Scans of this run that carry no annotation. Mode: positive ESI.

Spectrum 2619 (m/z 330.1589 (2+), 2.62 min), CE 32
70.0652 : 0.26
72.0810 : 0.14
84.0445 : 0.43
102.0550 : 0.31
110.0592 : 0.07
112.0870 : 0.19
115.0864 : 0.08
128.0707 : 0.08
130.0503 : 0.13
148.0603 : 0.08
157.1081 : 0.07
166.1132 : 0.15
175.1195 : 0.16
183.1130 : 0.42
211.1083 : 0.06
230.6351 : 0.20
286.6436 : 0.10
287.1466 : 0.04
299.6516 : 0.05
304.1530 : 0.07
308.1636 : 1.00
308.6655 : 0.25
367.2095 : 0.16
397.1858 : 0.14
415.1991 : 0.06
433.2018 : 0.08
468.2606 : 0.09
496.2540 : 0.15

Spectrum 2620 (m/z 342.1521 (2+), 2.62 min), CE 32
70.0653 : 0.19
72.0808 : 0.13
73.4746 : 0.04
84.0445 : 0.09
102.0546 : 0.07
112.0870 : 0.19
115.0869 : 0.15
140.0816 : 0.04
183.1128 : 0.29
201.1234 : 0.29
211.1076 : 0.10
229.1192 : 0.04
239.1514 : 0.08
241.1303 : 0.11
259.0935 : 0.07
269.1218 : 0.04
287.1361 : 0.08
342.1523 : 0.77
350.1809 : 0.08
385.2214 : 0.09
403.2329 : 0.07
416.1776 : 0.12
532.2717 : 0.26
533.2713 : 0.06
643.3008 : 0.06
644.3059 : 0.04
661.3155 : 1.00
662.3148 : 0.30

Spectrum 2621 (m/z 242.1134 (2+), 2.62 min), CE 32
55.0546 : 0.16
70.0653 : 0.29
72.0810 : 0.26
84.0446 : 0.33
98.0239 : 0.14
102.0551 : 0.17
110.0242 : 0.16
112.0872 : 0.21
130.0497 : 0.29
146.5739 : 0.09
148.0609 : 0.17
152.0707 : 0.59
157.1090 : 0.11
159.5818 : 0.17
168.5874 : 0.18
170.0809 : 0.08
183.9124 : 1.00
185.9277 : 0.09
196.9214 : 0.18
201.9221 : 0.30
203.9389 : 0.11
209.1023 : 0.08
219.1103 : 0.10
227.9371 : 0.34
229.9189 : 0.09
239.1502 : 0.09
286.1504 : 0.22
304.1603 : 0.31

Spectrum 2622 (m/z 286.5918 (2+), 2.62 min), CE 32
60.0561 : 0.14
70.0652 : 1.00
72.0817 : 0.08
84.0443 : 0.24
98.0605 : 0.10
102.0554 : 0.23
112.0871 : 0.51
115.0870 : 0.11
116.0713 : 0.08
130.0508 : 0.08
140.0827 : 0.17
157.1087 : 0.69
158.0915 : 0.07
196.0963 : 0.16
211.0689 : 0.08
213.5602 : 0.10
222.0722 : 0.10
227.1026 : 0.32
229.0806 : 0.07
234.0733 : 0.14
234.5853 : 0.20
251.1168 : 0.11
256.5855 : 0.09
263.5920 : 0.07
268.1439 : 0.18
269.1321 : 0.12
277.5894 : 0.12
286.5921 : 0.50

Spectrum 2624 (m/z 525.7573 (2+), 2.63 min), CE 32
83.0602 : 0.03
84.0446 : 0.06
101.0710 : 0.03
110.0714 : 1.00
111.0743 : 0.03
129.1031 : 0.05
138.0657 : 0.05
164.1183 : 0.12
209.1397 : 0.27
227.0668 : 0.04
237.1348 : 0.17
244.0928 : 0.04
253.0923 : 0.07
262.1034 : 0.03
381.1684 : 0.03
399.1640 : 0.03
404.2179 : 0.04
412.7311 : 0.04
431.2716 : 0.06
452.6815 : 0.10
453.1843 : 0.04
516.7275 : 0.04
517.2206 : 0.05
568.3304 : 0.03
652.2693 : 0.04
814.3002 : 0.08

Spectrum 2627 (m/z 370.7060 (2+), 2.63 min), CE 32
63.2747 : 0.05
84.0806 : 0.13
86.0968 : 0.37
87.0553 : 0.16
110.0715 : 1.00
111.0746 : 0.05
129.1027 : 0.23
132.1014 : 0.05
153.2790 : 0.05
155.0924 : 0.16
212.0969 : 0.08
221.1038 : 0.06
229.1184 : 0.06
246.1453 : 0.05
249.0962 : 0.12
266.1222 : 0.25
284.5522 : 0.05
296.6489 : 0.13
305.1547 : 0.14
305.6507 : 0.10
314.1629 : 0.20
348.1931 : 0.10
362.1902 : 0.19
370.7063 : 0.85
495.2597 : 0.10
643.2028 : 0.05

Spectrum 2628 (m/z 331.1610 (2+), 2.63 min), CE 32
70.0652 : 0.21
72.0809 : 0.29
84.0444 : 0.62
102.0551 : 0.62
112.0871 : 0.16
115.0868 : 0.11
130.0500 : 0.27
138.0913 : 0.06
148.0611 : 0.18
157.1089 : 0.13
183.1129 : 1.00
184.1149 : 0.08
201.1238 : 0.11
211.1066 : 0.15
234.6338 : 0.06
241.0841 : 0.08
248.6315 : 0.07
290.1470 : 0.10
304.1464 : 0.12
367.2090 : 0.31
369.1898 : 0.07
397.1834 : 0.33
398.1867 : 0.07
415.1974 : 0.14
433.2044 : 0.18
468.2559 : 0.20
496.2516 : 0.31
497.2572 : 0.08

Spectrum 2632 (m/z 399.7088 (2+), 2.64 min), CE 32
84.0445 : 0.16
84.0808 : 0.15
101.0706 : 0.04
102.0552 : 0.08
110.0714 : 1.00
111.0753 : 0.03
129.1023 : 0.29
130.0501 : 0.22
138.0662 : 0.04
143.1182 : 0.04
147.0766 : 0.23
167.0927 : 0.07
171.1126 : 0.04
195.0856 : 0.26
216.1342 : 0.11
241.0807 : 0.05
258.1044 : 0.05
290.1612 : 0.10
308.1728 : 0.06
317.6692 : 0.04
326.6745 : 0.03
377.1938 : 0.05
390.7044 : 0.03
391.1992 : 0.04
395.2010 : 0.03
399.7088 : 0.95
634.3368 : 0.03
661.3517 : 0.04

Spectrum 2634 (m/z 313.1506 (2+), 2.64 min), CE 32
70.0653 : 0.21
72.0809 : 0.34
84.0444 : 0.46
102.0553 : 0.12
112.0870 : 0.13
115.0869 : 0.06
130.0501 : 0.14
138.0915 : 0.07
140.0816 : 0.06
155.1189 : 0.05
157.1087 : 0.23
183.1130 : 1.00
184.1155 : 0.08
211.1073 : 0.09
241.0822 : 0.07
248.6290 : 0.05
267.1448 : 0.06
290.1489 : 0.04
299.0619 : 0.16
304.1480 : 0.04
367.2090 : 0.15
369.1878 : 0.09
379.1733 : 0.06
397.1832 : 0.36
398.1846 : 0.06
415.1937 : 0.15
468.2545 : 0.06
496.2497 : 0.08

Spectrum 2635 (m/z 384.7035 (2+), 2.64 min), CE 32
70.0649 : 0.05
84.0445 : 0.14
84.0810 : 0.13
86.0965 : 0.22
101.0708 : 0.06
110.0715 : 1.00
111.0749 : 0.05
112.0872 : 0.05
129.1019 : 0.23
130.0500 : 0.28
138.0666 : 0.04
147.0766 : 0.34
155.0930 : 0.13
195.1147 : 0.04
239.1505 : 0.04
249.0984 : 0.07
260.1601 : 0.04
266.1237 : 0.09
302.6649 : 0.05
363.1382 : 0.04
367.1884 : 0.06
372.1898 : 0.04
376.1915 : 0.05
381.1505 : 0.04
384.7034 : 0.78
468.2488 : 0.03
503.2872 : 0.05
604.3127 : 0.04

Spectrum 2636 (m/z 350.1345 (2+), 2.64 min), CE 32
84.0443 : 1.00
102.0547 : 0.28
110.0716 : 0.77
112.0862 : 0.14
130.0503 : 0.17
154.0515 : 0.18
182.5628 : 0.16
185.1040 : 0.16
191.5686 : 0.19
203.5742 : 0.32
212.0865 : 0.83
212.5812 : 0.25
221.0925 : 0.90
230.0970 : 0.18
241.0800 : 0.16
276.6077 : 0.37
285.6117 : 0.30
286.1138 : 0.15
332.1256 : 0.19
341.1279 : 0.53
341.6258 : 0.28
345.1660 : 0.21
350.1309 : 0.91
381.1449 : 0.21
404.2111 : 0.16
412.2986 : 0.14
423.1687 : 0.14
431.2816 : 0.13

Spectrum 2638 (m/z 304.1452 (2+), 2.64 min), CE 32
60.0559 : 0.07
70.0652 : 0.38
72.0808 : 0.39
84.0445 : 0.41
98.0598 : 0.05
112.0868 : 0.16
115.0870 : 0.06
130.0495 : 0.07
138.0908 : 0.08
140.0823 : 0.08
155.1179 : 0.05
157.1087 : 0.30
175.1195 : 0.17
183.1129 : 1.00
184.1159 : 0.08
211.1080 : 0.06
241.0810 : 0.07
245.1145 : 0.06
248.6298 : 0.07
268.1396 : 0.06
287.1346 : 0.16
338.1354 : 0.05
362.1448 : 0.06
367.2099 : 0.07
379.1719 : 0.11
397.1825 : 0.53
398.1829 : 0.08
496.2501 : 0.05

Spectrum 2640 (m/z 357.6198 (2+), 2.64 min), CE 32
70.0653 : 0.34
84.0444 : 1.00
102.0551 : 0.77
110.0716 : 0.14
112.0865 : 0.24
130.0508 : 0.31
185.1010 : 0.26
220.0728 : 0.15
229.0795 : 0.16
252.5857 : 0.19
261.5927 : 0.33
262.0870 : 0.14
275.5896 : 0.46
276.0841 : 0.15
284.5932 : 0.57
285.0930 : 0.20
288.1032 : 0.16
293.5979 : 0.17
296.6062 : 0.16
297.1107 : 0.79
297.6086 : 0.30
306.1171 : 0.36
306.6133 : 0.19
336.6744 : 0.55
340.1048 : 0.18
349.1109 : 0.29
379.1053 : 0.16
421.1263 : 0.20

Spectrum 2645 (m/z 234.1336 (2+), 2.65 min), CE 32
53.1984 : 0.04
56.0499 : 0.05
70.0650 : 0.10
72.0800 : 0.05
84.0440 : 0.15
86.0960 : 0.06
96.0443 : 0.05
102.0547 : 0.10
112.0873 : 0.08
114.0551 : 0.08
115.0854 : 0.04
124.1121 : 0.07
128.1058 : 0.06
130.0493 : 0.06
142.0506 : 0.08
145.0497 : 0.08
147.0779 : 0.04
152.1076 : 0.40
170.1178 : 0.54
183.1133 : 0.04
188.1293 : 0.37
189.0430 : 0.09
198.1128 : 1.00
207.0532 : 0.10
207.9735 : 0.04
216.1236 : 0.23
234.1303 : 0.15
367.2099 : 0.11

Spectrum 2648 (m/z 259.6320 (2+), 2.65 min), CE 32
70.0651 : 0.20
72.0807 : 0.26
84.0450 : 0.16
84.0804 : 0.08
85.0284 : 0.41
88.0390 : 0.28
99.0445 : 0.11
99.7792 : 0.07
102.0545 : 0.15
112.0868 : 0.13
127.0867 : 0.26
130.0500 : 0.16
142.0849 : 0.13
148.0596 : 0.09
152.0702 : 0.15
164.8964 : 0.10
170.0824 : 0.11
175.1196 : 0.08
187.1076 : 0.84
188.1123 : 0.07
239.1495 : 0.09
242.1149 : 0.14
286.1505 : 0.15
287.1376 : 0.12
304.1617 : 1.00
305.1622 : 0.11
403.2299 : 0.19

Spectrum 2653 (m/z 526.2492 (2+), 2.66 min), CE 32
84.0444 : 0.10
84.0807 : 0.06
101.0710 : 0.08
102.0549 : 0.02
110.0714 : 0.27
129.1022 : 0.09
181.0605 : 0.03
195.0861 : 0.02
197.1028 : 0.03
218.1496 : 0.03
221.1036 : 0.03
227.0668 : 0.06
244.0920 : 0.04
284.6688 : 0.07
342.2266 : 0.03
355.1240 : 0.05
404.2162 : 0.02
404.7074 : 0.05
413.2206 : 0.03
431.2722 : 0.11
481.7271 : 0.06
482.2260 : 0.03
490.7318 : 0.03
503.7273 : 0.04
517.2424 : 0.05
517.7394 : 0.05
526.2500 : 1.00
568.3300 : 0.07

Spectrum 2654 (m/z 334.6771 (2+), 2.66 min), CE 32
70.0655 : 0.05
84.0444 : 0.14
86.0963 : 0.06
88.0393 : 0.07
101.0712 : 0.05
110.0714 : 1.00
111.0741 : 0.03
112.0868 : 0.03
156.0770 : 0.61
157.0788 : 0.03
221.1040 : 0.04
249.0966 : 0.04
255.1082 : 0.25
272.1343 : 0.16
277.1638 : 0.10
303.1619 : 0.03
311.6760 : 0.05
312.1636 : 0.05
326.1646 : 0.12
326.6646 : 0.04
334.6772 : 0.79
357.2245 : 0.03
385.2177 : 0.04
402.2433 : 0.05
485.2841 : 0.08
486.2744 : 0.03
513.2787 : 0.20
514.2691 : 0.08

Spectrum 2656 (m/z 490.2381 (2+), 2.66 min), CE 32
72.0811 : 0.41
74.0601 : 0.67
84.0445 : 0.67
84.0812 : 0.48
101.0712 : 0.54
106.0500 : 0.52
110.0715 : 0.71
119.0817 : 0.76
129.1019 : 0.59
157.0612 : 0.21
171.1122 : 0.13
175.0715 : 0.39
193.0825 : 1.00
195.0770 : 0.26
216.0984 : 0.28
230.1152 : 0.62
326.1257 : 0.17
415.2049 : 0.13
420.2030 : 0.14
429.2103 : 0.12
437.7165 : 0.17
472.2244 : 0.24
481.2352 : 0.29
481.7255 : 0.31
490.2398 : 0.87
572.3057 : 0.25
750.3578 : 0.26
787.3873 : 0.20

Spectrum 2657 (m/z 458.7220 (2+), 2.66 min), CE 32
70.0652 : 0.98
72.0805 : 0.14
84.0444 : 0.16
84.0808 : 0.32
99.0913 : 0.05
101.0712 : 0.12
102.0549 : 0.05
110.0721 : 0.14
129.1024 : 0.68
130.1052 : 0.05
141.0661 : 0.05
159.0757 : 0.07
187.0707 : 0.07
239.1499 : 0.10
240.1337 : 0.21
244.1309 : 0.04
245.1131 : 0.04
262.1405 : 0.15
355.1582 : 0.05
371.1581 : 0.12
373.1709 : 0.05
450.2125 : 0.07
458.7224 : 1.00
527.2460 : 0.07
546.2933 : 0.10
655.3048 : 0.08
661.3163 : 0.05
847.3762 : 0.08

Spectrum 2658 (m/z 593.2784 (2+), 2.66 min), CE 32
83.0605 : 0.04
84.0447 : 0.06
84.0811 : 0.18
86.0961 : 0.06
101.0715 : 0.04
110.0715 : 0.70
111.0747 : 0.05
129.1025 : 0.36
159.0770 : 0.17
216.1344 : 0.06
221.1019 : 0.04
227.0653 : 0.04
239.1142 : 0.05
242.1111 : 0.04
249.0961 : 0.04
270.1074 : 0.09
490.2508 : 0.07
518.7545 : 0.03
551.5896 : 0.05
557.5884 : 0.06
562.2734 : 0.10
562.7767 : 0.08
571.2834 : 1.00
571.7838 : 0.53
572.2819 : 0.03
586.9357 : 0.03

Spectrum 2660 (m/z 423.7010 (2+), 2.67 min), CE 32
72.0808 : 0.40
84.0446 : 0.40
84.0809 : 0.30
87.0554 : 0.10
88.0395 : 0.10
101.0708 : 0.19
102.0550 : 0.42
110.0715 : 0.64
124.0396 : 0.21
129.1024 : 0.71
134.0450 : 0.12
141.0659 : 0.76
159.0766 : 1.00
187.0717 : 0.62
209.1396 : 0.11
226.1200 : 0.10
239.1504 : 0.22
240.1348 : 0.24
262.1396 : 0.34
331.1622 : 0.11
372.1898 : 0.11
373.1703 : 0.19
390.1966 : 0.10
407.9264 : 0.09
411.9240 : 0.17
412.1736 : 0.20
415.1873 : 0.10
661.3151 : 0.33

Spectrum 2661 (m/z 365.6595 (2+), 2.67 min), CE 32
70.0288 : 0.33
70.0653 : 1.00
84.0452 : 0.06
87.0554 : 0.24
88.0395 : 0.28
110.0715 : 0.07
112.0875 : 0.08
115.0509 : 0.05
116.0708 : 0.79
138.0573 : 0.07
157.0604 : 0.05
184.0720 : 0.05
185.0557 : 0.18
196.0621 : 0.07
230.0763 : 0.07
255.1108 : 0.09
272.1389 : 0.10
300.1108 : 0.06
309.1158 : 0.05
348.1438 : 0.05
348.6349 : 0.06
386.2112 : 0.10
501.2357 : 0.32
502.2195 : 0.07
598.2303 : 0.08
599.2145 : 0.07
615.2542 : 0.07
616.2495 : 0.13

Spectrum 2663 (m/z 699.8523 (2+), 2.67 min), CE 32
110.0715 : 0.08
129.0682 : 0.02
129.1024 : 0.16
147.0770 : 0.03
166.0630 : 0.02
168.0655 : 0.03
195.0870 : 0.03
203.1022 : 0.09
216.0996 : 0.02
231.0976 : 0.08
240.1358 : 0.06
244.0978 : 0.03
251.1499 : 0.02
261.1195 : 0.03
488.2303 : 0.02
584.8118 : 0.03
601.3286 : 0.04
626.8086 : 0.04
635.8170 : 0.02
661.3323 : 0.04
690.8333 : 0.03
691.3463 : 0.05
691.8337 : 0.02
699.8543 : 1.00
738.3809 : 0.02
798.3844 : 0.06
799.3846 : 0.02
911.4752 : 0.03

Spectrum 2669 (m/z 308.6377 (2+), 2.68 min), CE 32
70.0289 : 0.29
70.0653 : 1.00
74.0238 : 0.07
88.0394 : 0.08
112.0872 : 0.08
115.0867 : 0.05
116.0707 : 0.62
117.0740 : 0.03
158.0438 : 0.04
185.0560 : 0.06
231.0635 : 0.03
251.6001 : 0.22
252.0990 : 0.06
255.1097 : 0.09
272.1345 : 0.08
300.1270 : 0.04
308.6421 : 0.03
315.1777 : 0.05
358.1884 : 0.04
386.2044 : 0.10
387.1600 : 0.26
388.1622 : 0.04
473.2111 : 0.05
484.1894 : 0.05
501.2161 : 0.25
502.1949 : 0.28
503.1854 : 0.03

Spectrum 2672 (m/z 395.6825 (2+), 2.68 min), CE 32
70.0287 : 0.05
72.0809 : 0.59
84.0445 : 0.43
84.0808 : 0.27
88.0391 : 0.08
101.0709 : 0.15
102.0552 : 0.21
129.1023 : 1.00
134.0449 : 0.18
181.0612 : 0.20
199.0713 : 0.09
222.1249 : 0.08
226.1189 : 0.09
227.0659 : 0.18
239.1496 : 0.19
240.1340 : 0.35
245.1126 : 0.06
262.1398 : 0.38
284.0834 : 0.08
337.1505 : 0.32
355.1612 : 0.51
356.1635 : 0.06
372.1874 : 0.19
373.1720 : 0.43
374.1718 : 0.06
383.1559 : 0.11
390.1967 : 0.20
546.2894 : 0.08

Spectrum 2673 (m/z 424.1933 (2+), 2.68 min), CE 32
72.0808 : 0.32
84.0444 : 0.28
84.0808 : 0.20
96.0444 : 0.11
101.0710 : 0.13
102.0549 : 0.38
124.0393 : 0.22
129.1023 : 0.55
134.0447 : 0.09
141.0658 : 0.75
159.0764 : 1.00
187.0713 : 0.56
226.1190 : 0.10
239.1503 : 0.16
240.1335 : 0.22
244.1301 : 0.06
262.1392 : 0.27
272.1247 : 0.08
331.1610 : 0.09
355.1608 : 0.10
372.1874 : 0.09
373.1727 : 0.16
390.1980 : 0.09
400.1819 : 0.06
415.1888 : 0.06
546.2925 : 0.06
661.3148 : 0.33
662.3157 : 0.08

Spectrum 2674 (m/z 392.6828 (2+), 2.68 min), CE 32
70.0654 : 0.05
72.0809 : 0.11
88.0393 : 0.05
102.0551 : 0.04
110.0714 : 0.77
112.0869 : 0.06
115.0867 : 0.03
127.0866 : 0.03
156.0769 : 0.50
187.1080 : 0.23
215.1025 : 0.03
239.1507 : 0.06
241.1296 : 0.06
249.0964 : 0.03
267.1088 : 0.04
312.1664 : 0.04
335.1692 : 0.33
335.6705 : 0.09
369.6798 : 0.06
371.2036 : 0.05
383.6784 : 0.04
384.1714 : 0.04
392.6825 : 1.00
486.2674 : 0.05
500.2460 : 0.04
514.2646 : 0.04
601.2930 : 0.04
629.2896 : 0.06

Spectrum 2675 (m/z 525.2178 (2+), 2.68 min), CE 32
84.0446 : 0.05
84.0809 : 0.17
110.0715 : 0.32
114.0545 : 0.04
129.1024 : 0.18
159.0765 : 0.19
167.0933 : 0.07
195.0877 : 0.12
221.1024 : 0.03
227.0647 : 0.03
242.1122 : 0.03
266.1632 : 0.04
270.1071 : 0.08
276.1562 : 0.10
314.1392 : 0.05
350.6641 : 0.04
424.1917 : 0.05
429.6970 : 0.10
430.2021 : 0.05
470.2330 : 0.04
494.2203 : 0.09
494.7156 : 0.06
503.2231 : 1.00
503.7238 : 0.45
525.2178 : 0.12
607.3037 : 0.03

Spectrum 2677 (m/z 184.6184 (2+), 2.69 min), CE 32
55.0545 : 0.12
72.0809 : 0.81
86.0964 : 0.07
110.0714 : 0.27
144.9982 : 0.05
156.0770 : 1.00
157.0798 : 0.05
166.0605 : 0.04
170.9979 : 0.05
251.1494 : 0.09
269.1602 : 0.14

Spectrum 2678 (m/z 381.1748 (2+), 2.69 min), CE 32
60.0443 : 0.27
70.0650 : 0.29
72.0806 : 0.14
84.0441 : 0.29
86.0593 : 0.15
87.0549 : 0.24
88.0389 : 0.20
110.0715 : 1.00
112.0866 : 0.15
113.0704 : 0.23
131.0820 : 0.20
141.0651 : 0.36
158.0926 : 0.18
175.1180 : 0.50
183.0765 : 0.23
200.1031 : 0.35
209.1379 : 0.16
228.0984 : 0.48
304.1618 : 0.53
329.1451 : 0.23
357.6549 : 0.28
363.6550 : 0.17
372.1687 : 0.16
372.6638 : 0.59
373.1634 : 0.21
381.1773 : 0.43
433.2011 : 0.19
534.2566 : 0.44

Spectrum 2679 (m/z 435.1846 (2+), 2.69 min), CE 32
72.0808 : 0.06
84.0444 : 0.13
84.0808 : 0.11
96.0445 : 0.07
101.0710 : 0.05
102.0549 : 0.19
124.0395 : 0.13
129.1024 : 0.20
134.0450 : 0.05
141.0659 : 0.37
159.0765 : 0.45
187.0713 : 0.21
209.0537 : 0.05
239.1499 : 0.05
240.1342 : 0.06
262.1415 : 0.05
279.1424 : 0.05
324.0779 : 0.15
324.1631 : 0.07
342.1523 : 0.10
377.6692 : 0.05
426.6773 : 0.04
435.1825 : 1.00
546.2880 : 0.07
550.2590 : 0.11
568.2692 : 0.10
683.2982 : 0.18
684.2978 : 0.05

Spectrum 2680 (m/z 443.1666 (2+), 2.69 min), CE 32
84.0445 : 0.07
84.0810 : 0.08
102.0550 : 0.09
124.0397 : 0.04
141.0659 : 0.15
159.0765 : 0.13
187.0711 : 0.09
226.1026 : 0.16
226.5995 : 0.05
235.1086 : 0.04
260.6128 : 0.05
261.1069 : 0.04
283.6156 : 0.17
284.1096 : 0.10
292.6213 : 0.14
350.1348 : 0.24
350.6345 : 0.06
359.1281 : 0.04
376.6472 : 0.21
377.1465 : 0.08
385.6531 : 0.15
386.1540 : 0.04
403.6510 : 0.04
425.6486 : 0.06
434.1609 : 0.08
434.6565 : 0.05
443.1668 : 1.00
584.2382 : 0.04

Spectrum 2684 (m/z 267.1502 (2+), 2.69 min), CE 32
70.0657 : 0.19
72.0812 : 0.14
84.0444 : 0.41
84.0810 : 0.10
86.0964 : 0.07
102.0551 : 0.12
110.0715 : 1.00
112.0868 : 0.11
129.1019 : 0.32
156.0768 : 0.54
157.1084 : 0.07
166.0614 : 0.13
176.0811 : 0.31
183.1132 : 0.34
198.1245 : 0.08
204.0773 : 0.08
221.1033 : 0.70
226.1182 : 0.13
244.1309 : 0.17
249.0978 : 0.97
276.6303 : 0.10
285.0168 : 0.08
285.6366 : 0.08
286.1500 : 0.11
357.2150 : 0.08
367.2059 : 0.10
378.1444 : 0.07
462.2589 : 0.08

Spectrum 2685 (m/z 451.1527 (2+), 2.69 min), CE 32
70.0291 : 0.16
72.0809 : 0.15
84.0445 : 0.38
84.0809 : 0.55
102.0552 : 0.43
124.0393 : 0.21
129.1023 : 0.41
141.0660 : 0.65
143.0581 : 0.15
159.0766 : 0.82
187.0716 : 0.69
230.1136 : 0.12
262.1396 : 0.16
291.6017 : 0.13
311.0832 : 0.14
312.0682 : 0.14
358.1202 : 0.33
375.6288 : 0.14
377.6411 : 0.11
384.6339 : 0.40
393.6393 : 0.14
399.6411 : 0.13
433.1416 : 0.17
433.6363 : 0.12
436.0923 : 0.14
442.1471 : 0.29
442.6397 : 0.18
451.1530 : 1.00

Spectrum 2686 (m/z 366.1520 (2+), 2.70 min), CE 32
70.0289 : 0.43
70.0652 : 1.00
71.0687 : 0.04
74.0233 : 0.07
87.0553 : 0.17
88.0392 : 0.11
112.0870 : 0.09
115.0503 : 0.11
116.0707 : 0.76
133.0616 : 0.05
157.0613 : 0.09
184.0732 : 0.04
185.0553 : 0.19
196.0593 : 0.06
230.0753 : 0.11
255.1102 : 0.09
272.1359 : 0.06
300.1085 : 0.07
308.6211 : 0.07
309.1218 : 0.07
386.2109 : 0.10
484.1789 : 0.08
501.2336 : 0.22
502.2304 : 0.07
598.2341 : 0.08
599.2115 : 0.07
615.2628 : 0.11
616.2463 : 0.13

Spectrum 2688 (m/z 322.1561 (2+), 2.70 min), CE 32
70.0290 : 0.34
70.0653 : 0.15
72.0809 : 0.57
84.0442 : 0.51
84.0809 : 0.24
88.0398 : 0.09
102.0550 : 0.28
110.0715 : 0.18
112.0873 : 0.12
127.0506 : 0.25
129.1023 : 1.00
130.0506 : 0.19
145.0618 : 0.11
148.0606 : 0.11
183.1118 : 0.45
222.1239 : 0.09
226.1186 : 0.76
239.1499 : 0.09
240.1338 : 0.33
322.1536 : 0.11
367.2135 : 0.23
372.1876 : 0.09
373.1732 : 0.45
397.1833 : 0.11
454.2230 : 0.13
468.2548 : 0.10
496.2492 : 0.17
529.2687 : 0.12

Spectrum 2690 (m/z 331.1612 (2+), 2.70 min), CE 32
70.0289 : 0.48
72.0809 : 0.77
74.0235 : 0.08
84.0446 : 0.28
84.0809 : 0.22
88.0394 : 0.08
101.0709 : 0.12
102.0550 : 0.21
127.0500 : 0.11
129.1024 : 1.00
130.0503 : 0.08
134.0446 : 0.14
145.0608 : 0.24
157.0971 : 0.10
173.0557 : 0.19
183.1131 : 0.28
226.1184 : 0.42
239.1507 : 0.24
240.1340 : 0.30
262.1395 : 0.23
331.1606 : 0.11
367.2099 : 0.10
372.1871 : 0.20
373.1717 : 0.35
390.1983 : 0.17
397.1815 : 0.08
496.2493 : 0.09
546.2913 : 0.10

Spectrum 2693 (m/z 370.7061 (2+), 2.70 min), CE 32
84.0810 : 0.17
86.0964 : 0.38
87.0553 : 0.16
110.0715 : 1.00
111.0748 : 0.05
112.0870 : 0.06
129.1025 : 0.24
132.1022 : 0.06
138.0669 : 0.05
155.0928 : 0.19
187.1084 : 0.05
212.0984 : 0.06
229.1190 : 0.06
241.1308 : 0.07
249.0983 : 0.13
266.1244 : 0.22
296.1518 : 0.06
296.6462 : 0.13
305.1571 : 0.09
305.6540 : 0.07
314.1652 : 0.16
314.6673 : 0.06
348.1970 : 0.06
353.1878 : 0.07
362.1950 : 0.09
367.1739 : 0.05
370.7054 : 0.79
495.2651 : 0.07

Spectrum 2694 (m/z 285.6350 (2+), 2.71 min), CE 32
60.0558 : 0.11
70.0652 : 0.21
83.0601 : 0.03
84.0443 : 0.06
102.0546 : 0.05
110.0713 : 0.98
111.0750 : 0.04
112.0870 : 0.09
156.0769 : 0.53
157.1083 : 0.03
199.1074 : 0.03
221.1030 : 0.06
227.1018 : 0.04
241.1289 : 0.14
249.0975 : 0.08
256.1110 : 0.05
258.1548 : 0.06
262.6337 : 0.09
267.1075 : 0.09
269.1246 : 0.04
276.6294 : 0.04
277.1224 : 0.07
285.6349 : 1.00
387.1981 : 0.21
388.1992 : 0.03
415.1932 : 0.18
416.1926 : 0.03
433.2015 : 0.05

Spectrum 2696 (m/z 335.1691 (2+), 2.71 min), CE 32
70.0651 : 0.04
72.0808 : 0.22
84.0445 : 0.03
95.0603 : 0.02
102.0549 : 0.04
110.0714 : 0.72
111.0749 : 0.03
112.0868 : 0.03
115.0864 : 0.03
142.0974 : 0.04
156.0770 : 0.41
185.1036 : 0.03
239.1505 : 0.18
241.1294 : 0.05
256.1766 : 0.07
267.1088 : 0.03
312.1665 : 0.15
312.6679 : 0.04
326.1640 : 0.05
326.6591 : 0.04
335.1695 : 1.00
357.2242 : 0.05
385.2178 : 0.05
486.2665 : 0.10
487.2699 : 0.02
514.2619 : 0.11
515.2659 : 0.02
532.2689 : 0.02

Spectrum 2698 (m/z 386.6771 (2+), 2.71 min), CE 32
55.0545 : 0.05
70.0290 : 0.06
72.0808 : 0.73
84.0444 : 0.36
84.0808 : 0.33
88.0394 : 0.08
101.0710 : 0.11
129.1023 : 1.00
134.0449 : 0.18
139.0505 : 0.06
181.0611 : 0.16
199.0712 : 0.04
222.1229 : 0.07
226.1188 : 0.10
227.0655 : 0.08
239.1500 : 0.20
240.1341 : 0.32
245.1099 : 0.06
258.1457 : 0.04
262.1394 : 0.31
284.0875 : 0.10
337.1504 : 0.27
355.1607 : 0.47
356.1592 : 0.06
372.1889 : 0.18
373.1722 : 0.38
383.1561 : 0.10
390.1988 : 0.15

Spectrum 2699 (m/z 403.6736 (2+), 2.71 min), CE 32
70.0655 : 0.03
72.0808 : 0.03
84.0445 : 0.02
110.0712 : 0.16
112.0873 : 0.03
115.0867 : 0.03
132.0533 : 0.03
156.0771 : 0.11
178.0591 : 0.06
187.1077 : 0.12
215.1072 : 0.02
239.1504 : 0.04
241.1265 : 0.02
307.1017 : 0.03
335.1445 : 0.26
335.6481 : 0.05
346.1598 : 0.13
346.6619 : 0.05
371.2016 : 0.02
395.1637 : 0.03
403.6735 : 1.00
416.1767 : 0.02
532.2805 : 0.06
629.2894 : 0.02
647.2961 : 0.09
669.3226 : 0.04
784.3480 : 0.06
785.3667 : 0.02

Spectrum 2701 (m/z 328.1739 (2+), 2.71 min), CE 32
84.0445 : 0.33
84.0808 : 0.16
86.0967 : 0.05
102.0552 : 0.16
110.0714 : 0.53
129.0686 : 0.04
129.1024 : 0.40
156.0770 : 0.71
176.1200 : 0.03
190.6193 : 0.06
195.0782 : 0.05
213.0887 : 0.04
240.1343 : 0.03
241.0817 : 0.04
254.6484 : 0.06
269.1588 : 0.11
296.1659 : 0.07
310.6605 : 0.06
319.1687 : 1.00
319.6693 : 0.28
397.2546 : 0.04
482.2580 : 0.04

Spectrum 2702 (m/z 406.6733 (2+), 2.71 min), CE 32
72.0807 : 0.29
84.0445 : 0.39
84.0807 : 0.21
101.0710 : 0.13
102.0549 : 0.36
129.1023 : 0.49
134.0443 : 0.10
148.0602 : 0.06
156.0269 : 0.06
227.0659 : 0.06
239.1515 : 0.11
240.1333 : 0.18
262.1389 : 0.12
267.0568 : 0.12
324.1630 : 0.06
337.1495 : 0.09
342.1512 : 0.07
355.1616 : 0.25
373.1688 : 0.11
383.1558 : 0.10
397.6677 : 0.88
398.1671 : 0.29
406.6735 : 1.00
435.2288 : 0.09
546.2840 : 0.09
568.2715 : 0.11
683.2872 : 0.06
772.3566 : 0.09

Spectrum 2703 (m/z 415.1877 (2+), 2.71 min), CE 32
72.0809 : 0.31
84.0444 : 0.45
84.0808 : 0.45
101.0709 : 0.12
102.0551 : 0.25
110.0717 : 0.11
129.1022 : 1.00
134.0447 : 0.17
141.0660 : 0.23
159.0765 : 0.30
187.0721 : 0.19
226.1060 : 0.20
240.1355 : 0.25
262.1397 : 0.27
283.6168 : 0.19
284.1054 : 0.19
292.6201 : 0.21
327.1322 : 0.12
337.1485 : 0.14
339.1316 : 0.17
348.1356 : 0.27
350.1348 : 0.25
350.6360 : 0.11
355.1605 : 0.18
373.1726 : 0.19
405.6497 : 0.51
406.1602 : 0.37
406.6741 : 0.26

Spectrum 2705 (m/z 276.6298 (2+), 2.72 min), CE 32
70.0654 : 0.24
84.0444 : 0.63
84.0808 : 0.12
86.0965 : 0.38
88.0396 : 0.31
102.0554 : 0.12
110.0716 : 0.59
127.0389 : 0.13
132.1022 : 0.37
156.0776 : 0.22
161.0676 : 0.13
200.1265 : 0.13
210.1123 : 0.14
212.1284 : 0.29
226.1026 : 0.16
228.1232 : 0.19
230.1390 : 1.00
233.7587 : 0.15
248.1519 : 0.15
258.1339 : 0.97
259.1381 : 0.13
270.7685 : 0.15
271.1005 : 0.12
276.6305 : 0.36
283.6165 : 0.14
284.1093 : 0.15
292.6228 : 0.26
350.1346 : 0.22

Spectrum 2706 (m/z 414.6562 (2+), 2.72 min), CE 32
72.0809 : 0.30
84.0445 : 0.53
84.0809 : 0.48
102.0550 : 0.24
110.0716 : 0.71
129.1023 : 0.74
141.0661 : 0.15
156.0768 : 0.48
159.0772 : 0.17
226.1034 : 0.34
226.5970 : 0.15
240.1368 : 0.19
260.6143 : 0.16
262.1410 : 0.22
283.6154 : 0.34
284.1068 : 0.27
292.6211 : 0.41
339.1314 : 0.33
348.1368 : 0.40
350.1344 : 0.35
355.1653 : 0.15
396.1533 : 0.14
396.6408 : 0.17
397.1382 : 0.14
405.6503 : 1.00
406.1562 : 0.44
406.6716 : 0.18
414.6576 : 0.83

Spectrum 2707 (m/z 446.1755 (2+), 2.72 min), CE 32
72.0809 : 0.11
83.0605 : 0.05
84.0445 : 0.34
84.0809 : 0.09
87.0553 : 0.06
88.0395 : 0.07
101.0709 : 0.06
102.0553 : 0.04
110.0714 : 1.00
111.0750 : 0.05
129.1019 : 0.05
130.0500 : 0.17
138.0668 : 0.04
147.0764 : 0.09
159.0763 : 0.04
164.1176 : 0.09
209.1398 : 0.19
237.1345 : 0.09
253.0911 : 0.05
334.1511 : 0.04
352.1624 : 0.05
435.2344 : 0.04
441.2074 : 0.10
441.4483 : 0.06
441.7065 : 0.04
446.1741 : 0.24
539.2469 : 0.04
568.2693 : 0.04

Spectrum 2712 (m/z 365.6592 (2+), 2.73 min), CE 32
70.0289 : 0.40
70.0652 : 1.00
74.0241 : 0.07
85.0288 : 0.05
87.0550 : 0.14
88.0396 : 0.10
112.0872 : 0.08
115.0507 : 0.11
116.0707 : 0.82
157.0620 : 0.11
185.0536 : 0.16
230.0785 : 0.11
255.1116 : 0.06
272.1368 : 0.07
300.1131 : 0.08
308.6215 : 0.11
348.6361 : 0.08
357.1505 : 0.06
365.6564 : 0.05
386.2135 : 0.12
484.1898 : 0.09
501.2352 : 0.28
581.2126 : 0.05
587.2563 : 0.05
598.2252 : 0.09
599.2026 : 0.06
615.2513 : 0.13
616.2456 : 0.13

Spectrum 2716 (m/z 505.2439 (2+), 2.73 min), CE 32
84.0448 : 0.06
84.0810 : 0.04
101.0710 : 0.04
110.0715 : 0.17
114.0555 : 0.04
129.1014 : 0.07
159.0766 : 0.16
221.1038 : 0.04
270.1087 : 0.07
403.7224 : 0.03
404.2149 : 0.04
412.7251 : 0.04
431.2778 : 0.08
438.7254 : 0.04
474.2430 : 0.04
474.7359 : 0.05
483.2493 : 1.00
483.7507 : 0.38
505.2431 : 0.14
568.3308 : 0.09
696.3836 : 0.03

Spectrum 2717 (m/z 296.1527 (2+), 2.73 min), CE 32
60.0446 : 0.28
84.0444 : 0.74
84.0808 : 0.31
86.0963 : 0.49
88.0394 : 0.10
102.0548 : 0.25
106.0499 : 0.99
129.1022 : 1.00
141.0649 : 0.08
159.0761 : 0.08
198.1240 : 0.08
226.1168 : 0.25
244.1314 : 0.14
278.1425 : 0.09
281.0506 : 0.13
283.6160 : 0.12
284.1068 : 0.14
287.1468 : 0.06
292.6212 : 0.13
299.0615 : 0.25
337.1509 : 0.13
350.1343 : 0.12
355.1621 : 0.23
440.2538 : 0.17
450.2324 : 0.07
462.2552 : 0.07
468.2447 : 0.27
469.2433 : 0.07

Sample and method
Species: Homo sapiens
MS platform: Thermo Q Exactive HF-X Orbitrap
Preparation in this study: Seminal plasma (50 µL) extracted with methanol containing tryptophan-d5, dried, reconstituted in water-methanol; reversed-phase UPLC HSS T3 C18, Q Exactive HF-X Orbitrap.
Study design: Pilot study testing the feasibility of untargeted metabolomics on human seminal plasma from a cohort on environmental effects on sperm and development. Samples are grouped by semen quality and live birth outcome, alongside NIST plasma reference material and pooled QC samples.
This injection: birth outcome: Not-live birth; material: seminal plasma; clinical group: normal semen quality
Project: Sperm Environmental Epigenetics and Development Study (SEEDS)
